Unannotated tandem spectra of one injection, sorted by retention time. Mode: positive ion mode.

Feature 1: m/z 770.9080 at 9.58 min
87.0764:43|115.1187:12|117.1355:25|137.1596:8|166.1915:12|175.1991:15|233.2628:17|485.4957:9|572.7553:33|573.7554:19|574.7751:9|590.7209:10|590.7744:72|591.7751:37|608.7977:13|752.8922:100|753.8984:50|754.8937:22

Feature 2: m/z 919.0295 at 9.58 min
117.1350:69|157.1834:50|175.1993:69|215.2279:57|244.2601:71|273.2942:48|331.3547:47|389.4024:61|447.4683:52|505.5293:55|563.5886:54|621.6564:67|679.7191:83|737.7816:52|795.8475:64|853.9167:51|916.9750:100|917.4717:63

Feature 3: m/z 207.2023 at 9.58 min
83.0905:15|84.0700:2|108.1070:2|110.0095:2|124.1349:31|125.1365:4|126.1205:2|148.1446:34|149.1281:4|165.1759:100|166.1628:18|167.1782:3|207.2030:97

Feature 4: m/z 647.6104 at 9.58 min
105.0515:3|117.1354:4|164.9879:5|175.2025:3|177.1566:3|337.1662:3|337.2338:100|338.2408:6|368.3362:3|455.4228:3|485.2837:3|597.0256:3|629.6581:4|644.6714:4|644.7727:4|645.7080:4|645.7514:4|647.6108:35

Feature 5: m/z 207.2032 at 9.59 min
83.0928:6|84.0762:1|84.0958:2|124.1334:8|125.1185:3|125.1354:1|148.1423:13|148.1683:1|149.1434:2|165.1761:46|166.1592:13|167.1393:2|183.0631:1|207.2023:100

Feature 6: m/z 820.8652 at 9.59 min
101.1318:7|117.1361:8|157.1836:6|158.1867:7|175.1998:5|291.3253:7|337.2399:6|764.1343:6|764.8050:5|768.8149:6|776.8129:6|797.8453:9|798.3412:6|816.8736:12|817.8857:7|818.3820:23|818.8997:21|820.8629:100

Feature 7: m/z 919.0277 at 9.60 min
99.1182:55|117.1354:100|157.1805:49|175.1980:71|215.2268:44|233.2637:52|244.2590:60|273.2924:55|389.3983:45|447.4659:46|505.5255:46|563.5895:58|621.6539:55|679.7155:64|737.7798:53|795.8424:43|916.9684:50|917.4700:58

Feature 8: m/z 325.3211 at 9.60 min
157.0432:3|159.0288:5|209.9958:3|213.1143:3|231.9908:3|233.9868:4|236.9732:6|238.9709:3|240.9607:3|242.0769:3|261.9941:11|262.9992:4|270.2372:5|280.0119:13|282.0103:6|302.9750:4|323.2288:3|325.3217:100

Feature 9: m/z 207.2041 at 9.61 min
83.0888:6|84.0757:2|84.0936:1|117.0237:1|124.1334:10|125.1412:1|126.0099:1|148.1172:1|148.1421:14|149.1535:2|165.1756:56|166.1144:1|166.1597:17|167.1577:1|190.1695:2|207.2025:100

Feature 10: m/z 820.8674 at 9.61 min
157.1824:10|164.9924:4|175.1973:10|177.1879:5|206.2227:5|215.2461:6|371.3796:5|764.4728:5|764.8231:6|797.8592:7|798.3632:5|798.8747:5|800.3256:5|817.3979:4|817.9094:4|818.3893:28|818.8877:23|820.8680:100

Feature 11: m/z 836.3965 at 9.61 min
87.0773:16|99.1197:13|117.1338:15|207.2016:10|215.2298:15|233.2639:15|467.4840:20|496.5211:10|554.5922:10|583.6183:13|737.7833:17|783.4854:10|783.8294:15|796.8542:10|833.4223:13|833.9236:30|834.4222:16|836.3927:100

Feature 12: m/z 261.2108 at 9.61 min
92.0147:3|134.0219:4|210.9742:5|228.9888:5|233.9836:4|238.9740:5|252.0143:6|256.9861:7|261.2093:100

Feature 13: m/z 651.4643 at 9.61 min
175.1991:2|235.2561:2|257.0508:4|337.2314:100|338.2372:19|339.2473:4|447.4506:2|628.9801:2|630.4674:2|647.6752:4|648.0148:3|648.3579:16|648.6889:15|648.8071:2|649.0287:5|649.6210:2|649.6849:4|649.7290:2

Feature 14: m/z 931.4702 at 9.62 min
99.1183:10|117.1350:11|233.2619:7|389.4026:9|447.4638:9|505.5284:12|563.5898:10|621.6544:9|622.6507:8|679.7167:19|737.7803:16|795.8493:11|853.9036:8|911.9682:8|928.4910:17|928.9960:27|929.5179:100|931.4778:76

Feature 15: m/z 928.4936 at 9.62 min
87.0774:64|99.1188:27|117.1348:37|175.2001:28|331.3381:26|447.4605:33|505.5276:42|563.5897:46|621.6547:80|679.7166:48|737.7849:100|738.7782:30|795.8460:57|796.8472:43|853.9130:44|908.4579:29|911.9742:25|928.4990:46

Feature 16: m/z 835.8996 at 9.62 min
99.1158:8|101.1313:7|117.1360:9|157.1808:10|186.1942:8|233.2632:9|258.2626:6|337.2289:12|364.0560:7|409.4231:6|505.5215:7|554.5854:7|783.1476:11|795.8452:11|833.0108:7|833.4178:13|833.9311:10|835.8947:100

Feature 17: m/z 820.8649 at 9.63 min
99.1137:5|100.1211:6|117.1349:6|157.1863:13|175.1994:8|337.2294:10|338.2311:6|555.5627:5|764.5012:5|797.8553:6|798.3367:6|816.3497:5|816.8472:5|817.3661:7|817.8987:8|818.3907:27|818.8906:22|820.8671:100

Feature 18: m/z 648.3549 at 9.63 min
81.0616:5|115.1154:2|116.0075:2|117.1364:4|175.2000:3|247.2528:4|247.9286:3|305.3173:5|310.3120:2|337.2313:100|338.2310:9|408.4177:3|409.4315:3|447.4559:2|467.9810:3|563.5939:3|646.6649:5|648.3578:39

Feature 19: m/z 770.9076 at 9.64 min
87.0772:5|117.1358:9|175.1974:6|203.2018:5|215.2298:6|233.2659:6|244.2657:5|337.2321:7|572.7565:21|573.7607:9|574.7647:7|590.7723:55|591.7825:22|592.7789:8|752.8896:100|753.8934:52|754.8987:10|767.8096:5

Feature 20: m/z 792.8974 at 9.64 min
115.1188:2|166.1917:1|188.1156:1|190.9740:2|391.3589:1|477.9910:1|482.4904:3|510.4998:1|623.6930:3|624.6945:2|747.7758:1|748.7781:2|788.8362:1|789.5002:2|789.8535:2|789.9072:2|790.8333:2|792.8946:100

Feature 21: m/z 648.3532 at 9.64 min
99.1222:4|117.1341:8|186.2044:7|233.2627:5|244.2574:7|251.0541:3|286.9710:4|291.3344:3|331.3416:5|337.2318:100|338.2348:28|463.4801:3|505.5193:5|567.2562:3|645.7619:3|646.6601:4|646.7050:11|648.3521:96

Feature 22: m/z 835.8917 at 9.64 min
87.0760:7|99.1159:7|117.1336:12|157.1816:9|233.2613:8|244.2622:7|389.3959:7|438.4597:6|467.4895:7|554.5754:7|583.6164:7|621.6583:7|737.7709:6|783.4869:8|784.1754:10|833.4125:15|833.9249:18|835.8920:100

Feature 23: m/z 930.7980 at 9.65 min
87.0599:7|99.0995:3|117.1120:3|447.3814:3|505.4386:5|563.4904:4|621.5396:7|679.5907:4|737.6520:6|795.6979:5|907.8002:6|908.2989:7|908.7958:4|926.8475:3|927.7767:4|928.3210:29|928.8257:32|930.8002:100

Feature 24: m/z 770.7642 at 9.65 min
233.2283:5|245.2740:6|250.3038:9|262.2235:5|262.3042:100|263.3067:10|280.3159:10|328.3851:8|365.2088:6|572.6519:20|573.6529:12|575.6703:6|590.6646:38|591.6666:11|608.6746:7|752.7498:60|753.7610:32|754.7538:12

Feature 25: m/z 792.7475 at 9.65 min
183.0956:2|190.9395:4|199.1329:2|306.8911:2|337.1680:2|455.4044:2|482.4072:3|568.4736:2|623.5792:2|624.5868:2|628.7128:2|739.6578:2|788.6868:2|789.5212:2|789.6888:7|789.7386:2|790.7715:2|792.7475:100

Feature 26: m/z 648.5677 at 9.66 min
81.0461:4|101.1150:4|117.1131:8|157.1558:4|175.1653:5|305.9267:4|337.1695:100|338.1736:14|365.2011:3|380.3182:3|387.3093:4|389.3233:3|447.3755:3|505.4277:3|646.2559:5|646.5689:4|646.9103:5|648.5681:82

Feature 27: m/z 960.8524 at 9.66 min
87.0617:3|99.0992:3|117.1144:2|157.1497:4|337.1696:3|505.4333:2|621.5380:3|737.6550:2|792.7473:15|793.7534:6|853.7495:2|911.7873:3|956.8411:2|957.3716:4|957.8607:6|958.3763:15|958.8772:16|960.8517:100

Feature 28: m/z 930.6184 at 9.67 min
87.0432:10|175.1321:3|200.1234:3|229.1388:2|505.3358:3|563.3759:3|621.4181:4|679.4678:4|737.5037:3|795.5425:2|907.6179:7|908.1179:7|908.6214:5|909.1230:3|926.6759:5|928.1461:30|928.6456:38|930.6214:100

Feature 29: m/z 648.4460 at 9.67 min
99.0785:7|117.0914:10|175.1346:4|186.1247:6|214.1382:7|215.1447:3|244.1674:3|325.2188:4|337.1045:76|338.1051:5|438.2866:3|447.2961:4|467.8138:3|505.3379:4|554.3743:3|646.4487:5|646.7660:3|648.4426:100

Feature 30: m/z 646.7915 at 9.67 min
117.0903:13|186.1252:17|247.8336:13|286.8615:13|302.2065:10|305.8763:14|331.2299:9|337.1053:100|338.1096:15|389.2551:8|409.2752:15|447.2990:12|495.3218:10|505.3335:10|563.3748:11|565.3796:10|621.4254:11|646.7945:18

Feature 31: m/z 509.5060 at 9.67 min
101.0678:5|142.9384:14|226.2147:6|254.2044:9|254.2476:99|255.2528:31|257.8050:6|271.2779:24|281.2971:20|282.2069:6|282.2807:100|283.2858:17|283.6881:5|299.3056:16|300.3253:7|310.3044:8|507.3268:6|509.5078:73

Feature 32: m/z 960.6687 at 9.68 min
99.0805:3|117.0898:3|389.2553:2|505.3409:2|563.3842:2|621.4238:1|737.5041:2|792.5930:2|793.5972:2|795.5451:2|796.5427:2|853.5819:2|957.1854:4|957.3232:2|957.6831:6|958.1892:18|958.6914:16|960.6653:100

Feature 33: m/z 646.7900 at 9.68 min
99.0806:22|117.0904:17|175.1311:31|186.1261:25|215.1464:42|233.1711:25|244.1658:18|267.1729:19|302.2130:24|305.8725:36|337.1036:100|409.2719:28|505.3347:27|561.3641:19|563.3713:24|621.4202:24|641.1223:18|646.7893:24

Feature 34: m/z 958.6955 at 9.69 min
115.0747:24|175.1323:18|311.2178:15|389.2527:16|447.2959:40|448.2929:18|503.3224:19|505.3284:36|563.3725:32|621.4307:17|679.4597:20|680.4597:21|737.5074:50|792.5995:18|793.5255:22|795.5519:34|911.6188:16|958.6871:100

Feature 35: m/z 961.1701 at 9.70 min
175.1343:1|447.2914:1|505.3348:2|563.3806:2|621.4203:2|679.4604:3|737.5061:3|738.5051:1|795.5394:3|853.5856:2|911.6270:1|957.1782:3|957.6716:2|958.1900:16|958.6982:15|959.1937:10|959.6606:21|961.1718:100

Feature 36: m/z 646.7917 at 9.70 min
99.0799:13|117.0882:20|186.1250:14|215.1450:20|233.1739:12|247.8298:29|267.1758:21|273.1881:22|305.8734:12|331.2085:13|337.1063:100|380.2466:11|389.2492:14|409.2723:18|447.2965:16|467.3120:15|563.3755:25|621.4222:26

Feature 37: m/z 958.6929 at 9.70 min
99.0802:17|117.0919:34|389.2518:17|447.2926:22|505.3349:29|563.3787:30|621.4188:26|622.4230:18|679.4550:27|737.5063:26|795.5434:29|853.5974:22|854.6102:13|955.7108:12|956.2188:16|956.7397:13|957.1865:26|958.6958:100

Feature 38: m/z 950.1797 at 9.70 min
87.0423:23|101.0978:19|115.0752:26|117.0925:48|157.1213:20|175.1330:29|186.1248:30|233.1741:23|273.1864:20|302.2066:23|360.2503:19|447.2903:21|737.5021:25|853.5900:25|945.6511:51|946.1504:100|946.6507:71|947.1494:43

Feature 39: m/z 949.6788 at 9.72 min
101.0953:23|117.0916:31|157.1202:14|175.1320:29|233.1774:26|273.1864:17|302.2035:15|331.2249:25|447.2970:18|505.3380:26|621.4226:19|679.4535:22|737.5052:20|795.5433:22|945.6461:69|946.1472:100|946.6495:53|947.1473:15

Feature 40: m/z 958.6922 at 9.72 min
117.0921:9|175.1362:7|389.2472:8|447.2946:11|505.3358:9|563.3797:12|564.3888:6|621.4183:11|679.4613:12|737.5067:17|795.5469:12|853.5813:10|911.6295:7|955.7204:10|956.2125:9|956.7222:10|957.1835:11|958.6931:100

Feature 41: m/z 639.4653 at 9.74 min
81.0314:71|99.0812:57|117.0906:100|175.1338:53|215.1463:60|233.1752:48|247.8314:77|267.1795:97|273.1891:47|302.2063:53|325.2022:47|389.2511:91|409.2700:67|438.2887:84|447.2964:84|467.3077:49|505.3370:58|563.3749:68

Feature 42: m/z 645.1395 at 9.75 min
81.0304:39|99.0820:46|117.0908:72|175.1339:42|186.1238:42|244.1649:55|247.8311:69|267.1784:58|286.8586:41|305.8746:44|389.2520:70|409.2705:46|438.2937:37|447.2934:100|467.3152:41|505.3339:62|563.3773:69|621.4210:90

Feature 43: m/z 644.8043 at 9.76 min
117.0914:94|175.1313:67|186.1243:54|233.1779:46|244.1647:46|247.8318:90|267.1750:76|305.8708:59|380.2452:50|389.2537:50|409.2626:52|438.2877:63|447.2922:76|467.3046:52|496.8339:52|505.3318:100|563.3780:70|621.4163:82

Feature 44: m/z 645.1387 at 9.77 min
81.0306:48|99.0796:43|117.0914:88|157.1036:42|186.1249:58|244.1651:47|247.8294:100|267.1759:50|305.8723:59|389.2515:76|409.2656:70|438.2908:56|447.2934:76|467.3077:49|496.3325:53|505.3334:86|563.3713:68|621.4152:65

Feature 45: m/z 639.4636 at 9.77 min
81.0303:68|99.0789:54|117.0902:62|157.1202:36|175.1302:37|186.1217:35|233.1756:72|244.1647:39|247.8281:100|267.1763:56|325.1958:41|380.2463:59|389.2458:53|409.2704:52|438.2847:59|447.2946:69|505.3311:39|621.4171:36

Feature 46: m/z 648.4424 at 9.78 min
81.0302:2|99.0799:2|117.0897:3|186.1247:3|215.1462:2|247.8291:3|267.1789:3|273.1863:2|305.8716:3|337.1057:6|389.2502:2|447.2936:3|467.3073:2|505.3355:2|621.4128:3|646.4542:3|646.7939:3|648.4431:100

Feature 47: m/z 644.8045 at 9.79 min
81.0308:74|99.0810:73|117.0912:91|186.1244:60|215.1461:70|233.1741:51|244.1673:59|247.8311:100|273.1859:59|389.2489:80|409.2703:58|438.2852:78|447.2935:85|467.3066:54|467.8156:48|505.3348:74|563.3768:65|621.4151:88

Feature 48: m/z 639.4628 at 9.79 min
81.0299:57|99.0795:64|117.0919:100|175.1328:62|186.1250:92|215.1449:50|233.1768:50|247.8300:94|267.1766:72|380.2443:42|389.2557:47|409.2678:87|438.2880:62|438.7890:49|447.2968:92|467.3085:69|496.3336:49|505.3345:65

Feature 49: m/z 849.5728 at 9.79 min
81.0318:5|115.0735:6|157.1230:5|310.8472:4|337.1062:5|337.2357:4|351.2350:6|805.5248:7|826.5677:9|827.0700:8|827.5480:6|828.0756:5|845.5969:7|846.5875:7|846.9111:4|847.0949:22|847.5976:29|849.5735:100

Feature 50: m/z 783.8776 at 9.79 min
87.0427:8|99.0790:3|101.0925:6|117.0906:6|157.1229:6|187.0378:5|344.8857:3|371.2452:4|371.7410:4|525.3591:4|554.3648:3|612.4183:4|737.4996:4|781.1848:3|781.5356:6|781.8824:14|782.2156:15|783.8726:100

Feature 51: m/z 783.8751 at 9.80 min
87.0467:6|99.0803:3|117.0898:5|175.1328:4|233.1765:6|351.2267:4|445.2317:3|553.3569:2|612.9195:3|737.4994:4|776.5543:3|780.5124:4|780.5553:3|781.2058:8|781.5458:7|781.8872:16|782.2177:15|783.8757:100

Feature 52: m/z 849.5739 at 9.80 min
87.0421:8|99.0812:6|117.0890:5|157.1249:6|296.1988:5|337.1059:7|380.8857:5|643.4396:5|805.5300:9|826.5763:9|827.0592:6|827.5634:5|845.1074:5|846.0917:8|846.5948:7|847.0923:32|847.5955:26|849.5765:100

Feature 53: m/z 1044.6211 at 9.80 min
621.0482:2|959.1904:4|959.6339:9|960.1361:11|960.4289:2|960.6667:98|960.9197:3|961.0061:4|961.1666:100|961.5359:4|961.6707:62|962.1713:21|962.6731:10|963.1768:3|963.6905:2|1040.6152:3|1040.6881:2|1041.1686:3

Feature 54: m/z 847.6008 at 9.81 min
87.0417:18|99.0789:18|115.0779:25|215.1622:17|341.9429:18|351.2437:19|365.1437:21|634.4541:15|677.4146:18|805.5215:19|842.9123:16|843.2631:17|843.5656:100|844.0529:89|844.5653:83|845.0819:83|845.5801:54|847.5937:98

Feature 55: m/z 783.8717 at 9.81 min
87.0450:7|99.0792:7|115.0727:5|117.0912:8|233.1810:5|273.1854:5|305.8723:5|389.2532:6|467.3107:8|779.8787:6|780.2155:5|780.5079:5|781.2031:6|781.5374:11|781.6678:4|781.8866:20|782.2209:26|783.8748:100

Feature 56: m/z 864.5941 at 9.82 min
87.0444:5|101.0722:8|117.0893:6|175.1353:9|273.1885:5|331.2156:5|371.2393:6|857.1174:6|860.2601:7|860.5781:18|860.9221:24|861.2444:15|861.5729:10|861.6138:15|862.1123:13|862.2684:9|862.6323:18|864.5902:100

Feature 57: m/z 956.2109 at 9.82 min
87.0441:67|117.0888:32|175.1325:44|389.2476:43|447.2933:55|505.3304:63|563.3782:88|621.4158:100|679.4549:78|680.4622:52|737.5020:91|795.5411:89|796.5473:34|853.5882:79|854.5929:40|911.6252:51|936.6350:45|956.2150:41

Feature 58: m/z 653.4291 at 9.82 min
115.0718:2|140.0683:1|195.1492:1|249.0576:1|250.0419:1|337.1041:100|338.1076:22|339.1140:3|401.2368:1|483.7679:1|563.3756:1|649.1110:1|649.4418:1|649.7789:11|650.1311:3|650.4507:3|651.4490:2|653.4299:5

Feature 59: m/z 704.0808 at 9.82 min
82.9456:3|101.0936:4|337.1109:4|365.1352:100|366.1352:11|647.4586:4|648.1065:45|648.4426:41|648.7679:23|649.1195:10|649.4436:4|700.4364:4|700.4671:6|700.7861:4|701.4639:8|701.8091:4|702.2280:6|702.4892:7

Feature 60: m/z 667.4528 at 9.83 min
81.0315:12|101.0676:11|117.0916:24|227.8075:11|325.1987:25|365.1339:22|366.1381:12|429.2824:15|621.4218:19|622.4189:11|641.9371:11|648.1008:40|648.4454:21|648.7711:11|663.3742:12|664.4472:16|665.4740:12|667.4522:100

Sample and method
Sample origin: Homo sapiens
Instrument: maXis
Sample: material: feces
Dataset: Danone fermentation study
